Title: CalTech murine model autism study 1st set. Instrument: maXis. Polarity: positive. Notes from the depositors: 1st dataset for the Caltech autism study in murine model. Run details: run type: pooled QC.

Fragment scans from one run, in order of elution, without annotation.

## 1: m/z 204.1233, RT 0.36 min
productMz: [82.0000, 85.0305, 102.0108, 102.0386, 103.0306, 103.0946, 113.0243, 114.9786, 116.9873, 126.0235, 130.1389, 130.9756, 131.9718, 132.9539, 142.9575, 142.9715, 145.0476, 147.0019, 148.9696, 158.0112, 158.9747, 161.0070, 161.9730, 161.9904, 169.0841, 172.9606, 173.9704, 176.0199, 176.9856, 179.9769, 180.9825, 181.0029, 184.9806, 187.1284, 199.0133, 204.1250]
I: [52, 204, 71, 47, 69, 69, 59, 61, 81, 57, 61, 81, 69, 71, 76, 88, 221, 52, 79, 61, 211, 54, 69, 74, 64, 61, 71, 160, 199, 84, 49, 59, 81, 52, 84, 1000]

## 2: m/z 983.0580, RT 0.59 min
productMz: [212.9765, 238.9534, 246.9189, 300.9961, 321.9319, 337.9498, 341.9385, 360.9344, 412.2618, 514.7372, 565.9667, 567.1371, 581.9807, 618.0233, 651.9837, 675.9820, 677.9080, 677.9852, 678.9684, 789.9974, 797.0349, 802.4185, 809.6199, 817.0697, 921.8483, 921.9125, 922.0106, 922.2202, 922.8774, 923.0020, 943.9872, 944.6460, 945.0018, 966.9832, 967.4880, 979.2401]
I: [43, 43, 41, 38, 29, 34, 87, 34, 36, 63, 96, 27, 48, 38, 27, 31, 41, 41, 29, 154, 31, 36, 38, 31, 32, 44, 1000, 32, 29, 140, 34, 29, 29, 48, 32, 48]

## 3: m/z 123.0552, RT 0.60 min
productMz: [80.0479, 123.0557]
I: [60, 1000]

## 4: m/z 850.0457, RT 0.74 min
productMz: [143.0539, 145.0299, 209.9914, 245.9375, 289.9409, 348.0655, 351.0473, 367.7482, 423.3219, 449.7715, 451.9331, 482.9217, 486.6679, 506.8188, 535.1686, 583.9815, 589.8548, 608.8724, 616.9888, 635.9611, 637.1275, 675.9767, 676.9438, 676.9800, 693.2349, 700.8160, 740.8790, 747.6587, 755.5630, 761.0537, 782.9272, 804.5201, 808.0004, 809.0138, 809.9870, 850.0396]
I: [83, 75, 58, 47, 72, 100, 50, 39, 56, 64, 56, 50, 44, 58, 44, 36, 56, 39, 86, 50, 53, 133, 61, 72, 53, 50, 58, 67, 92, 72, 50, 122, 1000, 242, 133, 281]

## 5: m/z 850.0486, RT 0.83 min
productMz: [125.0315, 135.0033, 138.0505, 163.9346, 246.9208, 248.9076, 266.9294, 335.1672, 359.9366, 363.9560, 370.9764, 454.1746, 466.8546, 521.7778, 523.9740, 528.9456, 543.9626, 558.0112, 562.6849, 563.9606, 578.7559, 635.9621, 640.5522, 655.9678, 675.9227, 675.9686, 681.2516, 690.0370, 695.9843, 807.4417, 807.5204, 807.9976, 808.9927, 809.5258, 817.1058, 850.0521]
I: [53, 46, 51, 42, 48, 51, 34, 36, 34, 48, 42, 40, 36, 53, 71, 51, 99, 81, 36, 48, 51, 59, 38, 55, 34, 48, 38, 36, 48, 51, 38, 1000, 166, 36, 48, 252]

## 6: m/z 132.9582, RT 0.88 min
productMz: [86.0965, 98.0198, 132.9560]
I: [1000, 375, 828]

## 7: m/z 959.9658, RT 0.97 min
productMz: [165.8105, 184.7901, 282.9542, 291.9354, 328.9545, 347.6949, 409.4608, 468.4283, 503.6789, 524.6102, 562.0378, 614.2236, 676.7003, 713.9567, 725.6627, 730.0916, 742.5994, 746.3228, 789.9966, 793.8540, 825.9754, 855.0576, 892.0092, 922.0112, 926.6581, 958.0013, 959.9689]
I: [43, 126, 71, 65, 52, 43, 80, 74, 92, 37, 74, 71, 43, 52, 58, 98, 49, 111, 49, 43, 77, 58, 77, 49, 58, 326, 1000]

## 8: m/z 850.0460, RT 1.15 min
productMz: [160.0261, 202.9182, 233.9716, 246.0766, 274.8955, 290.9207, 297.9538, 368.9734, 378.7552, 398.2751, 405.9432, 429.9487, 456.9293, 486.9856, 488.9752, 500.9911, 501.9152, 552.6962, 568.8057, 637.2550, 658.8050, 674.4489, 676.2612, 676.9913, 693.8116, 700.8970, 739.6628, 757.1941, 761.3448, 777.2413, 807.1292, 807.9274, 808.0015, 809.0014, 813.0483, 850.0473]
I: [31, 39, 59, 56, 87, 93, 45, 76, 65, 96, 65, 96, 67, 65, 48, 42, 70, 39, 42, 48, 39, 42, 51, 107, 56, 59, 62, 51, 65, 53, 98, 96, 1000, 115, 37, 345]

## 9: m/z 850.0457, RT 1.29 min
productMz: [135.0000, 175.9922, 196.9434, 227.9286, 237.9380, 245.9376, 250.9081, 251.0846, 256.9617, 314.0442, 319.8485, 332.9413, 335.9580, 359.9424, 383.9954, 408.7921, 428.9276, 431.9427, 455.8730, 462.8921, 466.9945, 524.9500, 526.5081, 551.9269, 621.9570, 655.8647, 656.0266, 675.9805, 682.0641, 707.1630, 722.8967, 748.2538, 807.9998, 809.0096, 812.7113, 850.0581]
I: [58, 62, 93, 60, 62, 73, 42, 49, 47, 36, 62, 64, 64, 44, 36, 47, 36, 69, 53, 71, 40, 40, 60, 42, 44, 53, 109, 80, 42, 47, 60, 38, 1000, 93, 42, 340]

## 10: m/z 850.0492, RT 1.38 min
productMz: [83.0253, 135.0493, 175.9840, 194.0036, 229.9214, 264.9247, 331.9462, 355.9325, 365.0951, 396.3310, 451.9526, 455.9527, 471.9560, 483.9446, 521.9807, 543.9693, 563.9789, 583.9658, 594.8444, 599.8072, 638.2751, 649.3174, 675.9612, 676.0032, 677.1503, 678.9940, 707.0140, 740.4089, 760.0825, 772.4507, 802.3624, 807.9962, 808.9878, 809.0491, 810.0146, 850.0450]
I: [73, 73, 82, 97, 73, 58, 55, 64, 48, 64, 52, 70, 55, 67, 82, 70, 48, 48, 52, 58, 67, 97, 48, 45, 61, 45, 58, 61, 52, 64, 64, 1000, 139, 73, 64, 230]

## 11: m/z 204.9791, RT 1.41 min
productMz: [98.9753, 99.9777, 111.0856, 116.9714, 116.9850, 132.9582, 134.9916, 140.0001, 142.9564, 145.0757, 158.9731, 158.9915, 161.0085, 162.9881, 173.9840, 174.9635, 175.9909, 176.0256, 176.9305, 176.9822, 177.0077, 177.9498, 177.9773, 180.0436, 181.0309, 181.0708, 195.0180, 199.0089, 203.0762, 204.9795]
I: [252, 105, 95, 133, 133, 138, 129, 243, 438, 90, 157, 205, 105, 71, 109, 133, 57, 209, 86, 1000, 162, 71, 148, 86, 352, 86, 490, 105, 243, 181]

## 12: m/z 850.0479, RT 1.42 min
productMz: [155.9817, 175.9892, 245.9359, 262.9173, 265.0172, 276.9693, 299.9266, 339.9398, 385.0976, 390.9852, 412.9326, 420.7290, 431.9491, 452.3726, 505.1268, 506.7405, 523.9379, 525.6836, 563.9657, 566.9647, 583.9698, 584.0034, 610.6915, 635.9707, 652.9308, 665.8016, 675.9435, 675.9952, 707.3880, 761.4023, 767.8472, 804.5820, 807.9995, 809.0068, 809.2910, 850.0545]
I: [75, 61, 147, 92, 55, 64, 78, 61, 61, 69, 69, 61, 49, 130, 84, 52, 75, 52, 113, 64, 75, 90, 55, 52, 69, 72, 58, 165, 61, 52, 64, 49, 1000, 327, 69, 266]
